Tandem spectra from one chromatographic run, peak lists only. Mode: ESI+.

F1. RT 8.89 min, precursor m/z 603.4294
(600.719,100)
(601.052,98)
(601.391,61)
(117.096,39)
(447.295,34)
(389.255,31)
(87.049,27)
(393.209,25)
(133.090,23)
(175.136,23)
(601.725,23)
(505.335,22)
(115.079,15)
(371.240,14)
(567.339,13)
(440.268,13)
(581.714,13)
(509.303,13)
(331.212,12)
(89.064,12)
(233.179,12)
(313.203,12)
(469.288,11)
(157.126,11)
(382.230,10)
(527.835,10)
(440.769,10)
(177.116,10)
(448.297,10)
(600.048,9)
(585.876,9)
(390.255,9)
(498.817,9)
(563.376,9)
(197.119,8)

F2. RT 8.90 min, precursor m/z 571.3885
(87.049,100)
(117.095,94)
(175.138,88)
(389.255,80)
(99.083,76)
(157.127,66)
(447.293,64)
(563.367,60)
(177.115,58)
(133.091,55)
(313.200,55)
(115.080,49)
(429.288,48)
(568.884,45)
(108.090,35)
(468.290,33)
(363.198,32)
(568.379,29)
(97.071,28)
(568.427,28)

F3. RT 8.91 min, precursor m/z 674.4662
(670.959,100)
(671.457,69)
(671.956,17)
(133.090,13)
(99.084,10)
(175.136,10)
(117.095,10)
(614.751,10)
(672.406,10)
(641.438,9)
(615.081,9)
(177.115,9)
(672.735,9)
(671.752,8)
(157.125,8)
(87.048,8)
(89.065,7)
(672.089,7)
(653.404,6)
(641.941,6)
(667.415,6)
(389.247,6)
(447.271,6)
(579.376,6)
(233.180,5)
(670.459,5)
(421.245,5)
(115.080,5)
(637.414,5)
(305.158,5)
(461.293,5)
(671.201,5)

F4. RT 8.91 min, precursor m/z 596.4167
(389.253,100)
(117.095,98)
(505.332,80)
(133.091,78)
(175.137,64)
(447.299,63)
(313.202,62)
(563.371,57)
(349.187,56)
(393.211,55)
(157.125,55)
(509.297,55)
(115.080,54)
(233.179,46)
(331.215,46)
(567.336,41)
(581.355,38)
(99.084,37)
(593.363,36)
(371.236,35)
(594.688,32)
(451.255,31)
(564.385,31)
(429.285,29)
(594.046,29)
(593.697,28)

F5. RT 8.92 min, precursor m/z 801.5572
(117.095,100)
(108.090,64)
(175.137,61)
(157.127,52)
(99.084,38)
(233.177,31)
(157.107,29)
(505.336,24)
(115.079,24)
(477.272,23)
(137.111,23)
(186.129,23)
(535.316,22)
(87.048,22)
(709.435,21)
(767.475,20)
(447.293,20)
(651.385,20)
(563.378,19)
(389.252,18)
(215.149,17)
(419.229,15)
(103.042,15)
(166.131,15)
(361.184,15)
(159.140,14)
(621.424,13)
(593.354,13)
(799.555,12)
(781.510,12)
(118.095,12)
(205.111,12)
(331.217,11)
(147.068,11)
(371.244,11)
(758.028,10)

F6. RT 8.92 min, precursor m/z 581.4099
(117.095,100)
(389.253,95)
(523.308,80)
(447.292,76)
(115.079,75)
(331.213,73)
(505.331,71)
(89.062,70)
(349.189,68)
(133.090,67)
(175.138,65)
(99.086,64)
(87.049,62)
(465.275,59)
(157.126,59)
(407.230,54)
(299.140,52)
(313.204,31)
(233.181,31)
(563.387,28)
(579.380,27)
(408.232,25)
(177.113,24)
(371.238,24)

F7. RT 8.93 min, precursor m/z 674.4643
(670.957,100)
(671.463,68)
(117.095,33)
(672.411,30)
(671.959,24)
(175.136,19)
(672.736,17)
(133.089,16)
(157.127,15)
(99.084,14)
(87.048,14)
(115.079,13)
(671.764,12)
(614.747,11)
(177.116,11)
(615.087,10)
(672.093,10)
(393.213,9)
(89.065,9)
(641.431,9)
(233.179,8)
(389.253,8)
(615.415,8)
(108.091,7)
(447.297,7)
(563.378,7)
(476.299,7)
(670.460,7)
(463.288,6)

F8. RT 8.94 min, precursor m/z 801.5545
(117.095,100)
(175.136,92)
(157.125,59)
(108.090,56)
(115.080,46)
(87.049,42)
(651.395,40)
(233.177,37)
(535.313,36)
(99.085,32)
(331.210,31)
(389.255,31)
(709.440,29)
(447.296,28)
(477.269,27)
(505.337,26)
(186.129,23)
(361.188,22)
(767.481,21)
(768.477,20)
(103.041,20)
(133.091,19)
(621.418,18)
(118.098,17)
(303.145,16)
(593.357,16)
(772.532,16)
(563.380,15)
(679.468,15)
(244.168,15)

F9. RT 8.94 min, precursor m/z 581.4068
(299.141,100)
(447.295,31)
(175.139,30)
(117.095,29)
(389.256,21)
(349.184,19)
(523.309,17)
(133.090,14)
(505.334,13)
(115.081,12)
(563.380,11)
(483.310,11)
(233.178,11)
(99.086,11)
(331.216,10)
(429.288,10)
(407.232,10)
(89.064,9)
(371.240,9)
(157.126,9)
(177.116,8)
(465.269,8)
(479.289,8)
(313.208,8)
(363.200,8)
(421.238,7)
(545.375,7)

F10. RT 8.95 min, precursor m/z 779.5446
(117.095,100)
(175.137,86)
(233.176,60)
(108.090,54)
(157.126,49)
(115.079,48)
(137.112,40)
(87.049,31)
(505.339,27)
(447.296,26)
(99.085,23)
(389.255,23)
(607.362,23)
(433.243,23)
(723.449,21)
(776.167,21)
(491.282,20)
(103.043,20)
(750.516,19)
(549.326,19)
(331.211,16)
(665.411,15)
(776.502,15)
(776.828,15)
(621.418,14)
(133.090,14)
(166.132,14)
(186.125,14)
(147.068,13)
(118.100,13)
(563.384,13)
(291.218,13)
(545.366,12)
(776.767,12)
(215.170,12)
(179.102,12)

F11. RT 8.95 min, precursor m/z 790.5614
(787.521,100)
(788.021,89)
(117.095,58)
(175.137,54)
(788.527,52)
(767.482,42)
(787.009,39)
(99.086,38)
(419.226,36)
(593.351,34)
(535.306,33)
(477.269,32)
(157.126,30)
(115.081,29)
(651.389,28)
(709.437,26)
(205.112,24)
(233.176,24)
(103.045,24)
(186.129,21)
(147.070,20)
(361.186,18)
(505.336,18)
(389.254,17)
(447.293,17)
(767.167,15)
(157.108,15)
(768.478,15)
(789.022,14)
(710.438,14)
(108.089,14)
(594.353,12)
(172.097,12)
(177.117,11)
(101.100,11)
(81.076,11)

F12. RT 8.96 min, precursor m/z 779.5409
(117.095,100)
(175.137,82)
(157.127,44)
(108.091,42)
(99.086,42)
(233.180,36)
(87.049,29)
(115.079,27)
(389.256,26)
(375.204,24)
(447.294,23)
(776.502,23)
(186.127,23)
(505.336,22)
(723.450,22)
(433.246,22)
(137.112,20)
(157.107,19)
(103.043,18)
(679.462,18)
(563.378,17)
(607.365,16)
(751.012,16)
(777.553,15)
(313.201,14)
(549.331,14)
(622.420,14)
(81.036,13)
(777.507,13)
(665.408,13)
(776.833,12)
(158.129,12)
(777.164,12)
(751.518,12)
(166.130,12)
(491.282,11)

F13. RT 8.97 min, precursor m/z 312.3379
(88.080,100)
(121.032,9)

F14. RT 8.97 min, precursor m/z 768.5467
(766.834,100)
(765.517,32)
(766.024,25)
(766.522,18)
(117.096,17)
(723.455,16)
(491.283,16)
(433.242,15)
(175.136,14)
(549.326,14)
(607.370,13)
(103.043,12)
(665.409,11)
(157.126,10)
(375.202,10)
(99.085,9)
(115.080,8)
(505.334,7)
(161.085,6)
(233.177,6)
(767.030,6)
(713.134,6)
(186.127,6)
(87.049,5)
(389.246,5)
(666.417,4)
(724.459,4)
(550.330,4)
(179.102,4)
(492.288,4)
(707.810,4)
(434.246,4)
(608.373,4)
(563.378,4)
(752.491,4)
(108.091,4)

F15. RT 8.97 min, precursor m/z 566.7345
(175.138,100)
(117.096,95)
(447.293,74)
(563.378,72)
(537.320,62)
(133.089,58)
(505.334,50)
(564.380,50)
(305.157,48)
(479.287,46)
(490.314,43)
(363.200,43)
(89.064,41)
(389.255,40)
(157.125,39)
(429.284,39)
(421.238,39)
(108.090,35)
(115.079,35)
(331.213,32)
(177.120,29)
(313.205,27)
(99.084,26)
(282.285,24)
(493.309,24)
(186.128,23)

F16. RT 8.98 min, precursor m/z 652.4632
(649.418,100)
(649.752,89)
(650.089,70)
(650.419,42)
(117.095,20)
(175.136,16)
(650.753,10)
(133.091,9)
(630.084,8)
(447.292,8)
(505.335,8)
(87.049,8)
(177.117,8)
(89.065,7)
(650.672,7)
(115.078,7)
(630.415,7)
(590.738,6)
(99.085,6)
(157.125,6)
(648.935,5)
(650.929,5)
(233.179,4)
(166.095,4)
(144.081,4)
(389.251,4)
(590.414,4)
(331.213,4)
(375.242,4)
(435.256,3)
(103.042,3)
(649.315,3)
(313.197,3)
(571.356,3)
(166.132,3)

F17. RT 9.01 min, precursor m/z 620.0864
(540.005,100)
(117.095,60)
(133.089,40)
(558.017,39)
(87.049,30)
(389.256,28)
(477.987,27)
(447.296,27)
(175.137,24)
(115.081,23)
(157.127,21)
(616.749,20)
(415.978,19)
(99.085,19)
(600.730,18)
(475.993,17)
(108.091,17)
(455.986,16)
(177.117,15)
(103.044,15)
(413.978,13)
(505.334,13)
(393.976,13)
(89.063,13)
(435.260,12)
(233.179,12)
(601.073,12)
(617.430,12)
(477.307,11)
(363.200,11)
(331.209,11)
(454.279,11)
(374.232,11)

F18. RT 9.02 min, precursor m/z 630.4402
(117.095,100)
(627.391,70)
(628.404,61)
(627.458,49)
(175.136,43)
(627.726,42)
(99.085,42)
(115.080,38)
(437.241,38)
(133.088,38)
(87.048,37)
(389.251,37)
(505.332,36)
(628.658,36)
(611.372,35)
(628.906,35)
(447.298,35)
(331.104,34)
(157.127,34)
(89.064,33)
(563.373,32)
(349.186,29)
(177.117,29)
(407.190,28)
(553.321,27)
(233.176,25)
(313.199,25)
(363.201,25)
(449.269,25)
(476.283,24)
(628.065,24)
(331.212,23)

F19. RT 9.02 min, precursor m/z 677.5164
(674.444,100)
(674.108,70)
(674.776,60)
(675.109,27)
(117.095,21)
(175.137,16)
(87.049,13)
(675.447,13)
(108.090,11)
(157.125,10)
(99.085,9)
(233.179,9)
(115.079,7)
(659.763,5)
(133.089,4)
(659.435,4)
(137.109,3)
(166.132,3)
(177.115,3)
(79.070,3)
(673.941,3)
(673.765,3)
(619.746,3)
(620.084,3)
(675.783,2)
(674.020,2)
(103.043,2)
(389.258,2)
(627.349,2)

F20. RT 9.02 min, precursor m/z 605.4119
(117.095,100)
(175.136,65)
(389.251,55)
(603.411,51)
(447.293,48)
(115.081,39)
(133.089,38)
(87.047,30)
(108.090,27)
(89.064,26)
(157.126,26)
(461.277,25)
(177.115,24)
(99.084,24)
(331.203,23)
(313.202,21)
(505.340,20)
(503.323,20)
(563.383,19)
(371.242,18)
(419.267,18)
(432.250,18)
(586.398,18)
(595.338,17)
(103.044,17)
(377.180,16)
(319.141,16)
(479.253,14)
(429.293,14)

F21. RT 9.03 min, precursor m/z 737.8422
(735.490,100)
(735.994,89)
(117.095,72)
(175.136,62)
(108.091,51)
(157.125,37)
(115.079,37)
(438.287,35)
(467.314,35)
(99.085,34)
(233.179,34)
(87.050,33)
(496.335,31)
(699.487,29)
(409.270,27)
(137.111,25)
(133.090,25)
(380.250,22)
(447.291,21)
(438.793,20)
(525.358,19)
(144.081,19)
(389.250,18)
(554.375,17)
(621.420,17)
(699.979,17)
(467.813,17)
(496.831,16)
(409.777,16)
(679.461,16)
(525.852,16)
(505.334,15)
(351.229,14)
(563.377,13)
(166.132,13)
(700.477,12)

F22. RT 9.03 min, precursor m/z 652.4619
(649.421,100)
(649.748,67)
(117.095,54)
(650.088,49)
(650.414,44)
(447.293,36)
(505.334,35)
(157.126,35)
(630.079,31)
(389.254,30)
(563.377,28)
(233.177,26)
(175.135,25)
(99.085,25)
(630.412,25)
(590.402,25)
(621.419,23)
(133.089,22)
(648.936,21)
(455.272,20)
(630.745,20)
(650.750,20)
(87.049,20)
(597.353,20)
(371.238,18)
(368.212,16)
(397.233,15)
(649.192,15)
(313.203,15)
(590.743,14)
(481.263,14)
(513.820,14)
(650.919,13)
(513.313,13)
(115.080,12)
(484.299,12)

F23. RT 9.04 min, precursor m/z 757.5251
(117.095,100)
(175.137,77)
(447.294,63)
(737.480,46)
(389.256,45)
(157.127,45)
(233.177,40)
(447.261,40)
(621.394,36)
(505.334,35)
(729.000,31)
(132.107,31)
(563.377,31)
(728.494,31)
(505.305,26)
(157.107,26)
(186.128,26)
(651.429,26)
(563.341,26)
(215.149,24)
(313.203,22)
(737.813,22)
(117.058,21)
(99.085,20)
(389.223,20)
(81.037,19)
(115.079,19)
(331.215,19)
(738.486,18)
(593.390,18)
(708.134,18)
(679.440,18)
(477.304,17)
(708.462,17)
(738.143,17)
(680.437,17)

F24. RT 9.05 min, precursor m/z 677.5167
(674.442,100)
(674.108,77)
(674.777,50)
(117.095,46)
(675.108,39)
(157.127,31)
(175.135,29)
(99.085,27)
(87.048,23)
(115.080,23)
(108.090,22)
(233.178,18)
(619.754,15)
(675.464,13)
(166.129,13)
(137.111,11)
(89.065,8)
(620.081,8)
(659.433,7)
(79.071,7)
(619.416,7)
(101.102,6)
(291.218,5)
(367.271,5)
(447.295,5)
(133.091,5)
(132.106,5)
(159.140,5)
(673.771,5)
(81.074,4)
(215.171,4)
(176.138,4)
(563.387,4)
(371.238,4)
(454.267,4)
(476.284,4)

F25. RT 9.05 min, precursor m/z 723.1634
(721.492,100)
(117.095,21)
(175.136,19)
(720.488,17)
(115.079,15)
(157.127,14)
(99.085,12)
(720.988,12)
(133.089,11)
(177.114,10)
(87.050,10)
(663.444,8)
(144.082,8)
(721.112,8)
(166.094,7)
(669.099,7)
(668.455,7)
(668.768,6)
(233.180,6)
(663.781,6)
(491.318,6)
(432.271,6)
(719.472,5)
(360.210,5)
(711.451,5)
(708.465,5)
(683.424,5)
(389.253,5)
(505.324,5)
(197.119,5)
(668.115,5)

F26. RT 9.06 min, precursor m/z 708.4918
(706.469,100)
(706.970,87)
(670.961,16)
(670.460,15)
(133.090,15)
(117.095,15)
(175.136,10)
(89.065,9)
(115.080,8)
(99.085,8)
(705.774,8)
(177.116,6)
(671.458,6)
(705.451,6)
(649.104,6)
(648.773,5)
(233.178,5)
(144.082,5)
(393.210,5)
(667.423,5)
(611.365,5)
(447.282,5)
(157.128,5)
(653.422,4)
(87.049,4)
(151.088,4)
(523.317,4)
(654.425,4)
(391.237,4)
(706.117,4)
(706.747,4)

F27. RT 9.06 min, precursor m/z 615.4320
(117.095,100)
(356.073,86)
(175.136,81)
(355.073,76)
(389.253,67)
(393.213,63)
(87.049,62)
(505.336,58)
(447.292,58)
(115.079,53)
(509.297,51)
(567.338,49)
(357.070,44)
(99.085,44)
(223.066,41)
(133.089,39)
(233.175,36)
(563.380,35)
(612.720,33)
(371.236,32)
(157.125,31)
(177.118,31)
(358.069,30)
(451.251,29)
(108.091,28)
(313.202,28)
(373.095,27)
(286.015,26)
(224.066,25)
(89.064,24)

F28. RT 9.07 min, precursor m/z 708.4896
(706.467,100)
(706.970,77)
(117.095,26)
(670.959,21)
(133.090,18)
(670.457,18)
(175.138,14)
(87.048,14)
(648.771,14)
(115.078,13)
(705.450,12)
(649.105,10)
(99.086,10)
(177.117,10)
(157.127,10)
(706.769,9)
(389.250,8)
(447.287,8)
(671.453,8)
(349.186,8)
(705.955,8)
(705.773,7)
(89.065,7)
(393.216,7)
(166.094,7)
(108.090,6)
(649.436,6)
(669.402,6)
(491.305,6)
(653.773,6)
(695.463,6)
(535.332,6)
(144.080,6)

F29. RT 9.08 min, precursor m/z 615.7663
(357.070,100)
(117.096,88)
(356.072,74)
(355.070,70)
(175.137,55)
(389.252,52)
(505.334,50)
(447.290,44)
(331.210,43)
(393.209,40)
(157.126,38)
(287.010,38)
(133.088,35)
(223.067,35)
(285.013,34)
(233.179,32)
(87.049,32)
(89.065,32)
(286.014,32)
(563.374,30)
(299.062,30)
(361.028,29)
(509.290,29)
(451.258,29)
(115.079,28)
(225.063,25)
(360.036,23)
(73.053,22)
(99.085,22)
(349.186,22)

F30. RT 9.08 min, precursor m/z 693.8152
(117.095,100)
(133.090,78)
(115.080,68)
(447.295,59)
(389.249,59)
(634.430,56)
(175.137,54)
(634.094,53)
(233.178,50)
(690.769,49)
(157.125,48)
(99.084,48)
(87.048,38)
(691.475,37)
(691.103,35)
(177.115,35)
(691.440,34)
(563.378,33)
(118.099,33)
(509.300,32)
(108.091,31)
(349.185,31)
(377.215,31)
(331.212,31)
(89.064,30)
(144.080,29)
(637.409,29)
(679.465,27)
(621.425,26)
(507.315,26)
(633.149,25)
(403.250,25)
(432.274,25)

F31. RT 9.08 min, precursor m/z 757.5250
(117.095,100)
(175.138,74)
(389.252,65)
(157.126,65)
(447.292,54)
(99.085,54)
(115.080,53)
(233.177,52)
(505.337,48)
(593.389,48)
(477.306,45)
(563.377,42)
(535.345,40)
(709.475,39)
(754.487,35)
(419.260,33)
(87.049,30)
(651.420,29)
(621.421,29)
(737.472,28)
(313.200,27)
(708.467,27)
(108.090,25)
(737.823,24)
(331.211,23)
(117.061,22)
(728.503,22)
(371.245,22)
(754.812,21)
(679.430,20)
(89.063,20)
(361.226,20)
(728.997,19)
(147.105,18)
(291.218,18)
(652.435,18)

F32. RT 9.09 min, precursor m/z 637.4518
(635.149,100)
(634.153,81)
(635.072,56)
(634.745,53)
(635.414,43)
(117.094,38)
(615.405,32)
(505.333,29)
(389.254,25)
(99.085,24)
(635.740,24)
(447.292,24)
(175.137,19)
(133.091,18)
(87.049,16)
(563.377,15)
(615.741,15)
(634.406,14)
(89.064,12)
(331.209,12)
(115.079,12)
(157.126,12)
(103.043,11)
(433.263,11)
(462.278,11)
(616.079,10)
(506.342,10)
(620.406,10)
(233.177,9)
(607.392,9)
(371.241,9)
(108.090,9)
(616.405,8)
(448.299,8)
(402.245,8)

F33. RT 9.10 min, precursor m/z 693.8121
(117.096,100)
(133.089,77)
(115.080,63)
(157.127,59)
(177.115,55)
(87.049,49)
(175.136,48)
(634.092,46)
(505.335,44)
(166.093,43)
(691.435,43)
(99.086,42)
(690.768,42)
(691.104,42)
(639.425,35)
(393.209,35)
(389.247,34)
(447.288,34)
(108.090,30)
(507.307,29)
(233.179,29)
(634.760,29)
(144.080,28)
(89.065,28)
(623.398,28)
(667.426,26)
(349.186,26)
(691.781,25)
(634.432,24)
(565.361,24)

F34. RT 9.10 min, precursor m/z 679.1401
(117.095,100)
(175.136,91)
(133.090,54)
(87.049,54)
(676.089,50)
(177.117,48)
(157.126,47)
(676.433,46)
(99.084,45)
(115.079,43)
(108.090,42)
(144.082,37)
(677.435,37)
(233.174,37)
(676.762,31)
(89.064,30)
(425.265,27)
(405.247,26)
(389.250,25)
(349.188,24)
(305.159,23)
(505.331,23)
(447.289,23)
(491.275,21)
(609.380,21)
(407.223,21)
(677.082,20)
(435.257,20)
(363.204,20)
(619.752,20)
(479.283,20)
(166.093,19)
(669.407,19)

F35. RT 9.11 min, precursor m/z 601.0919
(117.095,100)
(175.136,90)
(447.294,84)
(349.186,81)
(389.252,72)
(133.088,70)
(407.224,68)
(581.345,60)
(523.307,58)
(505.336,47)
(465.267,42)
(87.049,42)
(233.175,41)
(157.125,39)
(331.210,34)
(177.118,34)
(598.398,32)
(108.089,32)
(305.158,31)
(115.080,31)
(390.256,28)
(563.379,27)
(429.285,27)
(396.242,26)
(89.064,26)
(483.308,25)
(313.202,25)
(81.035,25)
(363.204,25)

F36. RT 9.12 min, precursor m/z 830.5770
(175.137,100)
(117.095,81)
(157.127,48)
(505.335,47)
(186.127,46)
(233.178,45)
(709.436,42)
(771.506,37)
(447.294,35)
(115.080,33)
(771.840,32)
(108.090,32)
(477.274,31)
(99.086,30)
(825.525,29)
(389.251,28)
(331.213,27)
(419.232,26)
(651.396,25)
(827.897,25)
(535.319,24)
(157.107,24)
(87.049,24)
(767.488,24)
(593.350,22)
(103.044,21)
(215.149,20)
(772.173,20)
(313.203,20)
(679.457,18)
(827.521,17)
(172.094,16)
(101.100,16)
(795.556,15)
(563.373,14)
(132.107,14)

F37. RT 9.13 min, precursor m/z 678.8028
(117.096,100)
(175.137,59)
(157.127,54)
(133.091,52)
(676.434,50)
(87.049,39)
(99.085,30)
(89.065,29)
(676.104,29)
(676.184,27)
(115.080,26)
(144.082,25)
(177.114,25)
(619.424,20)
(676.760,19)
(667.423,18)
(653.411,18)
(447.292,18)
(233.177,17)
(166.093,17)
(435.254,17)
(349.187,16)
(347.211,16)
(551.342,16)
(313.202,15)
(405.252,15)
(463.290,15)
(507.313,15)
(537.322,15)

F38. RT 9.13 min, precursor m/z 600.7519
(117.094,100)
(505.339,73)
(389.254,62)
(175.136,61)
(447.295,51)
(133.091,48)
(371.244,44)
(87.049,44)
(563.377,43)
(349.190,40)
(581.360,40)
(157.124,38)
(89.066,38)
(523.312,37)
(115.080,34)
(331.217,34)
(597.420,33)
(255.161,33)
(465.267,32)
(595.369,32)
(313.203,31)
(305.156,30)
(425.268,29)
(396.238,29)
(177.118,27)
(512.335,27)
(483.305,26)
(363.207,26)
(541.348,24)
(99.085,24)
(233.179,23)

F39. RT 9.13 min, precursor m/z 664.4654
(117.095,100)
(175.136,77)
(661.415,66)
(133.090,65)
(662.087,51)
(115.079,49)
(87.049,46)
(177.115,45)
(661.746,43)
(233.178,42)
(447.287,39)
(389.253,39)
(157.126,38)
(563.373,36)
(662.416,35)
(377.215,35)
(151.088,33)
(89.063,32)
(505.342,31)
(463.286,29)
(99.082,29)
(349.185,28)
(305.159,27)
(391.235,27)
(595.366,27)
(393.213,26)
(639.404,25)
(449.275,24)
(108.090,23)
(421.242,23)

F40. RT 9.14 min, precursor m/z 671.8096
(668.765,100)
(669.099,100)
(669.431,74)
(669.770,35)
(117.095,21)
(175.136,15)
(670.102,14)
(133.090,12)
(115.081,10)
(177.117,9)
(447.288,8)
(157.126,8)
(89.065,7)
(389.245,7)
(99.086,7)
(635.193,7)
(463.289,6)
(609.750,6)
(505.328,6)
(349.185,6)
(649.766,5)
(144.080,5)
(668.424,5)
(649.426,5)
(233.175,5)
(669.030,5)
(87.050,5)
(166.094,5)
(621.420,5)
(491.311,5)
(419.263,4)
(563.379,4)
(407.230,4)
(636.198,4)
(361.222,4)
(333.188,4)

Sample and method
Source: Mus musculus
Acquired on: impact
Treatment: uninfected control
Latitude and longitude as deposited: 32.84 N, 117.26 W
Method: LC-MS C18 positive ESI, maXis Impact
Health: healthy
Extract: 50% methanol
Material: feces
Time: day 21 post-infection
Infection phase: post
